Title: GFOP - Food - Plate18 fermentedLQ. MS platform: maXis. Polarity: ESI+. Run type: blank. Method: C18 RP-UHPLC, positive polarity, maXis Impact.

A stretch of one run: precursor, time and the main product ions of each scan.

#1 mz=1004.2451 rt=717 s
• 223.0647: 16
• 224.0646: 8
• 225.0614: 7
• 285.0079: 8
• 297.0837: 8
• 299.0616: 32
• 300.0613: 12
• 301.0586: 15
• 355.0695: 57
• 356.0703: 45
• 357.0680: 49
• 358.0688: 13
• 359.0286: 17
• 359.0652: 7
• 360.0290: 15
• 361.0267: 15
• 371.1010: 25
• 372.1030: 24
• 373.0985: 27
• 375.0969: 8
• 429.0895: 17
• 430.0924: 14
• 431.0859: 20
• 432.0877: 7
• 446.1216: 7
• 447.1202: 9
• 505.1088: 7
• 1004.2463: 100

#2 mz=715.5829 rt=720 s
• 433.3286: 7
• 437.2067: 6
• 437.3613: 5
• 577.5234: 8
• 601.5312: 5
• 712.5878: 6
• 715.5833: 100

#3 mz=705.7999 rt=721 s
• 423.2602: 7
• 481.3000: 5
• 577.5132: 7
• 607.3911: 4
• 690.1226: 6
• 690.4681: 9
• 705.7972: 100

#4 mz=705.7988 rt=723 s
• 423.2589: 9
• 578.5281: 6
• 607.3920: 6
• 690.7992: 9
• 705.7983: 100

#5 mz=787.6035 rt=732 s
• 124.0863: 4
• 184.0723: 41
• 187.0365: 100
• 188.0394: 11
• 205.0476: 4
• 623.5503: 8
• 624.5526: 6
• 716.5984: 9
• 785.4925: 4
• 785.6315: 6
• 786.0048: 6
• 787.6008: 75

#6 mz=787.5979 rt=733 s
• 124.0881: 3
• 184.0721: 26
• 187.0369: 100
• 188.0391: 9
• 189.0458: 3
• 205.0452: 5
• 603.5327: 4
• 623.5523: 12
• 624.5562: 8
• 716.5878: 5
• 785.5159: 6
• 787.6013: 65

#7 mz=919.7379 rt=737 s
• 321.2374: 4
• 599.5055: 3
• 618.5060: 2
• 621.4796: 3
• 639.4960: 8
• 640.5034: 6
• 853.7264: 2
• 917.7172: 6
• 919.7359: 100

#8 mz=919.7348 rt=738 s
• 321.2419: 9
• 599.5204: 3
• 600.5109: 3
• 639.4951: 7
• 640.5010: 5
• 917.6224: 3
• 917.7377: 3
• 919.7365: 100

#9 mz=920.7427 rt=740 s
• 123.1176: 2
• 321.2421: 10
• 599.5005: 2
• 600.5125: 3
• 601.5195: 2
• 622.4891: 3
• 639.4956: 16
• 640.5056: 4
• 917.7310: 5
• 918.7316: 3
• 920.7379: 100

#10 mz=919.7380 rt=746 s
• 109.1034: 1
• 263.2329: 1
• 321.2403: 9
• 322.2414: 1
• 337.2729: 1
• 599.5042: 2
• 600.5056: 2
• 617.5102: 1
• 618.5067: 1
• 621.4949: 2
• 622.4884: 1
• 623.4883: 1
• 639.4964: 10
• 640.5013: 5
• 641.4984: 1
• 916.7396: 1
• 917.7338: 2
• 919.7368: 100

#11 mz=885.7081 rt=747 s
• 335.2213: 12
• 336.2241: 3
• 629.4644: 3
• 883.6928: 2
• 885.7134: 100

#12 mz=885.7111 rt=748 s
• 335.2214: 14
• 336.2249: 3
• 599.4908: 3
• 629.4813: 6
• 630.4796: 5
• 885.7167: 100
